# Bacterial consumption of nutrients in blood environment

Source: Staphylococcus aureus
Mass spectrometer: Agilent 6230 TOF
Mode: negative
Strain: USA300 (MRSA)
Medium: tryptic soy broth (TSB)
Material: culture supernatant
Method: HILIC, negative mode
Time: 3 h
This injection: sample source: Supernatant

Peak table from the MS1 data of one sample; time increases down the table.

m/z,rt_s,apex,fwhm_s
382.928,440,1.3e4,18
450.915,440,1.0e4,18
199.032,441,5.2e4,16
618.837,441,8.5e3,20
201.087,441,8.1e3,41
301.054,441,7.7e3,13
267.017,441,7.6e3,19
702.797,441,6.9e3,18
204.972,442,7.9e3,24
218.937,446,1.2e4,8
779.205,451,1.9e4,11
665.213,452,3.8e4,10
879.141,452,2.9e4,10
863.167,452,1.7e4,10
963.103,452,1.5e4,10
947.129,452,1.5e4,10
701.191,452,1.1e4,9
1047.063,452,8.4e3,11
785.151,452,7.1e3,12
1115.051,452,6.1e3,11
1031.088,453,9.6e3,12
345.176,458,2.3e4,31
196.070,462,7.2e3,12
1021.594,463,7.0e3,8
473.001,464,7.3e3,112
652.370,466,1.1e4,24
301.001,466,8.5e3,57
232.092,466,7.5e3,32
420.151,470,7.4e3,70
322.053,470,6.1e3,50
306.073,471,8.0e3,32
534.790,471,7.5e3,88
1022.585,472,7.1e3,24
192.076,473,1.3e4,48
791.332,473,6.4e3,32
388.154,476,9.7e3,40
214.918,476,9.2e3,92
734.348,478,1.9e4,22
818.310,479,7.1e3,22
650.387,480,5.0e4,22
212.919,480,4.7e4,95
298.880,480,9.6e3,63
281.124,480,8.2e3,42
702.713,480,6.1e3,86
718.373,481,8.3e3,22
811.419,481,8.1e3,14
700.713,482,1.1e4,64
382.841,482,8.5e3,62
968.005,483,2.1e4,204
849.375,484,1.0e4,13
130.957,486,2.9e4,101
296.881,487,3.4e4,67
548.765,487,1.2e4,66
266.932,487,6.3e3,83
716.689,487,6.1e3,55
442.229,488,4.4e4,34
426.234,488,3.1e4,28
510.205,488,8.9e3,32
286.853,488,7.8e3,67
202.082,488,6.6e3,14
380.842,489,2.3e4,89
616.752,489,1.3e4,87
466.802,489,7.7e3,61
246.108,489,6.3e3,36
704.303,490,2.2e4,51
464.803,490,1.7e4,66
784.675,490,9.3e3,58
306.073,493,8.3e3,68
632.727,493,8.3e3,59
526.191,494,1.2e4,29
443.232,494,1.2e4,32
313.097,494,8.4e3,14
370.814,494,7.1e3,66
705.307,495,8.2e3,50
202.891,496,9.3e3,69
240.088,497,7.0e3,126
251.100,497,6.1e3,9
216.097,498,2.3e4,36
1098.560,498,7.4e3,50
218.932,500,4.9e4,65
438.802,500,6.7e3,79
187.107,501,1.3e4,16
198.945,501,8.4e3,119
696.392,502,7.2e3,38
220.932,504,1.2e4,66
522.763,504,6.1e3,68
118.929,505,2.5e4,97
412.218,505,2.3e4,32
120.927,506,1.1e4,95
496.182,506,6.5e3,31
90.127,507,7.0e3,8
270.879,508,6.6e3,94
226.069,509,7.5e3,93
413.220,510,6.6e3,26
354.840,512,7.3e3,89
145.932,512,6.4e3,16
173.091,516,1.8e4,16
621.200,516,7.0e3,21
182.988,516,6.0e3,81
1021.658,519,8.2e3,13
251.099,519,7.1e3,13
258.049,520,1.2e4,14
403.164,520,9.2e3,66
242.087,521,1.5e4,5
210.065,522,8.9e3,15
685.358,522,7.7e3,23
341.181,523,1.5e4,31
367.141,523,1.3e4,38
252.145,524,2.6e4,34
756.296,524,2.4e4,24
673.338,524,1.1e4,25
668.344,524,8.0e3,17
131.081,524,7.6e3,13
649.512,525,3.2e4,88
288.116,525,1.7e4,10
266.932,525,7.9e3,67
220.072,525,6.7e3,48
228.097,526,2.3e4,29
1141.764,526,1.1e4,13
677.543,526,8.8e3,94
374.131,526,6.1e3,11
672.335,527,2.8e4,25
389.039,527,1.6e4,88
428.214,527,7.5e3,29
299.153,528,2.0e4,31
740.323,529,1.2e4,21
342.180,529,6.7e3,32
489.205,530,7.2e3,25
232.092,531,2.7e4,22
526.155,532,1.3e4,20
186.917,532,8.8e3,85
480.131,533,4.6e4,37
488.199,533,2.7e4,21
510.182,533,8.2e3,21
316.052,533,6.2e3,24
251.097,534,7.7e3,50
481.135,536,8.7e3,53
111.864,536,6.3e3,21
394.063,537,6.8e3,15
225.061,540,3.7e4,65
224.076,540,3.2e4,49
331.002,540,1.8e4,20
333.012,540,1.3e4,11
519.241,540,1.2e4,25
326.078,540,9.9e3,18
196.025,540,7.8e3,102
300.077,540,7.3e3,20
86.987,540,6.9e3,63
390.198,540,6.1e3,15
805.354,541,1.5e4,14
90.136,541,7.2e3,10
284.130,541,6.8e3,14
120.038,542,1.4e4,106
65.999,542,1.3e4,101
298.010,542,9.6e3,10
276.069,542,9.5e3,40
136.986,542,8.7e3,11
608.339,542,8.4e3,19
226.069,542,7.3e3,30
765.305,542,6.3e3,12
310.102,543,1.6e4,21
215.046,543,1.5e4,4
791.339,543,1.4e4,14
448.161,543,8.5e3,14
179.055,543,8.0e3,49
208.082,543,6.9e3,36
365.997,543,6.2e3,13
282.036,544,1.5e4,10
475.219,544,1.0e4,24
322.083,544,8.1e3,5
806.356,544,6.6e3,14
775.344,545,1.6e4,14
278.090,545,1.1e4,18
378.092,545,8.5e3,19
234.103,545,8.3e3,35
1037.997,545,6.7e3,56
812.305,545,6.0e3,13
129.973,546,1.3e4,50
963.550,546,1.2e4,36
207.083,546,8.7e3,15
89.024,547,3.0e4,91
573.314,547,1.3e4,43
296.092,547,9.0e3,24
374.131,548,2.2e4,15
796.330,548,1.1e4,12
141.923,548,7.0e3,239
253.093,549,1.7e4,32
406.193,549,1.6e4,27
355.195,549,9.8e3,13
202.081,549,7.7e3,17
549.181,550,2.1e4,11
230.064,551,1.5e4,13
248.033,551,9.8e3,7
162.076,552,4.9e4,13
571.161,552,8.3e3,13
135.028,552,7.4e3,61
152.047,553,1.4e4,13
354.168,553,9.7e3,7
332.921,553,6.7e3,40
232.025,554,3.5e4,11
300.013,554,3.0e4,11
532.251,554,2.0e4,11
396.163,554,2.0e4,21
215.035,554,1.3e4,5
611.262,554,1.2e4,12
783.352,554,9.0e3,12
344.106,554,8.9e3,5
154.039,554,8.8e3,46
315.987,554,7.1e3,9
224.999,554,6.1e3,26
200.015,555,1.2e4,12
417.189,555,1.0e4,8
278.031,555,8.8e3,11
292.064,556,5.1e4,35
398.153,556,3.6e4,12
435.198,556,3.4e4,9
474.182,556,1.2e4,24
372.136,556,9.5e3,9
221.996,556,7.7e3,13
601.240,556,6.9e3,13
343.122,556,6.7e3,13
627.239,556,6.6e3,13
260.026,556,6.1e3,8
462.183,557,8.6e3,8
337.124,557,7.5e3,15
218.958,557,7.3e3,8
529.261,558,1.1e4,12
462.188,558,8.0e3,13
1038.004,558,6.3e3,8
288.122,559,2.9e4,39
544.211,559,2.6e4,10
389.144,559,1.0e4,8
744.333,559,9.4e3,11
589.311,559,7.0e3,74
388.146,560,4.2e4,11
216.044,560,1.1e4,29
290.119,560,9.5e3,48
573.295,561,1.4e4,23
294.057,561,7.9e3,25
402.116,562,2.8e4,14
385.134,562,2.6e4,10
375.105,562,1.2e4,11
622.355,562,9.4e3,12
289.120,562,7.8e3,12
426.123,562,7.7e3,8
415.191,562,7.3e3,9
453.121,563,1.8e4,9
245.080,563,9.5e3,4
1037.989,563,6.7e3,19
495.300,563,6.6e3,23
450.160,563,6.5e3,46
404.140,564,3.6e4,8
555.244,565,2.3e4,11
431.139,565,2.0e4,11
217.033,565,1.1e4,15
326.096,565,6.1e3,23
440.120,566,1.0e4,8
289.116,566,8.4e3,7
333.139,567,4.5e4,9
369.117,567,3.7e4,9
327.093,567,9.5e3,11
111.867,567,8.0e3,15
309.099,567,6.4e3,10
259.103,568,5.1e4,9
644.247,568,6.8e3,15
576.268,569,3.7e4,12
371.120,569,2.5e4,9
333.078,569,2.1e4,11
297.082,569,2.1e4,10
584.302,569,1.4e4,10
372.113,569,1.2e4,9
571.237,569,1.2e4,7
651.221,569,1.0e4,13
620.216,570,3.7e4,9
635.247,570,3.4e4,11
497.195,570,2.8e4,6
884.399,570,2.8e4,10
531.195,570,2.5e4,7
569.232,570,1.3e4,6
499.215,570,1.0e4,4
703.233,570,9.2e3,10
448.170,570,7.5e3,11
906.381,571,1.4e4,11
328.089,571,1.3e4,9
366.126,571,9.9e3,8
654.290,571,7.0e3,16
928.362,571,6.4e3,12
824.382,572,1.5e4,8
851.362,572,1.5e4,9
873.346,572,9.1e3,10
976.546,572,7.9e3,15
585.226,572,7.2e3,8
563.228,572,6.0e3,7
522.230,573,1.7e4,9
293.104,574,2.0e4,10
499.231,574,9.0e3,4
438.233,574,7.1e3,10
294.103,575,4.8e4,9
370.122,575,4.3e4,11
314.088,575,1.4e4,9
495.292,575,6.1e3,9
324.115,576,2.2e4,10
513.265,576,1.6e4,8
516.211,576,1.4e4,9
329.147,576,6.4e3,21
1158.093,577,2.6e4,67
490.240,577,2.3e4,8
392.106,577,1.1e4,10
491.236,577,7.9e3,10
387.112,578,1.9e4,11
581.217,578,1.4e4,11
377.085,578,1.3e4,10
433.118,578,1.2e4,13
579.206,579,1.3e4,10
455.100,579,8.4e3,15
445.069,579,6.6e3,9
647.189,579,6.2e3,9
116.927,580,1.4e4,117
235.074,581,1.9e4,10
469.188,581,6.8e3,13
468.177,581,6.8e3,6
810.435,582,2.4e4,12
587.170,582,6.3e3,10
445.186,583,4.4e4,19
571.197,583,4.0e4,9
787.313,583,2.4e4,9
491.178,583,1.0e4,5
639.181,583,1.0e4,12
629.155,583,8.9e3,10
831.275,583,8.7e3,11
420.172,584,1.2e4,16
809.295,584,1.1e4,10
600.295,584,7.0e3,27
499.174,585,7.5e3,19
325.087,585,6.6e3,9
322.077,586,3.6e4,25
253.093,586,2.0e4,18
343.161,586,9.5e3,8
447.001,586,7.2e3,37
272.080,587,4.4e4,27
475.193,587,2.7e4,38
333.028,587,2.3e4,26
207.087,587,1.3e4,19
446.997,587,6.4e3,8
881.472,588,1.3e4,15
292.068,588,1.2e4,10
1136.555,588,9.0e3,14
565.159,588,6.2e3,24
350.100,589,1.0e4,25
555.131,589,8.8e3,100
349.101,590,4.4e4,32
1145.580,590,7.7e3,14
1135.552,591,1.3e4,14
509.041,591,7.9e3,57
495.283,592,8.9e3,11
1037.998,592,7.4e3,15
251.082,592,7.3e3,11
375.067,592,6.5e3,18
136.976,593,7.1e3,18
365.036,593,6.7e3,56
239.981,594,1.2e4,121
755.356,594,1.1e4,16
668.304,594,8.2e3,20
365.134,594,6.6e3,10
158.990,595,1.6e4,198
1021.622,595,7.0e3,8
614.223,596,7.4e3,7
281.113,596,7.1e3,13
548.195,597,2.8e4,9
297.098,597,2.4e4,30
323.133,597,1.3e4,12
570.178,597,9.3e3,10
555.258,597,7.8e3,14
300.092,598,1.2e4,17
283.103,598,9.3e3,17
273.075,599,4.2e4,16
385.133,599,8.5e3,14
476.196,599,8.0e3,38
452.250,600,1.5e4,10
329.145,600,1.4e4,14
365.128,601,1.1e4,11
499.182,601,6.1e3,6
482.190,602,7.9e3,9
363.143,603,1.0e4,18
177.065,603,6.1e3,42
573.318,605,1.3e4,63
321.127,605,9.9e3,16
127.013,605,7.0e3,81
112.039,606,5.3e4,48
389.116,606,4.3e4,25
311.100,606,3.5e4,41
239.088,606,3.3e4,113
146.922,606,9.5e3,72
513.224,606,8.4e3,19
251.096,606,7.8e3,9
65.999,607,1.0e4,48
136.982,607,8.1e3,10
129.975,608,1.5e4,47
225.061,608,1.4e4,47
417.158,608,1.3e4,51
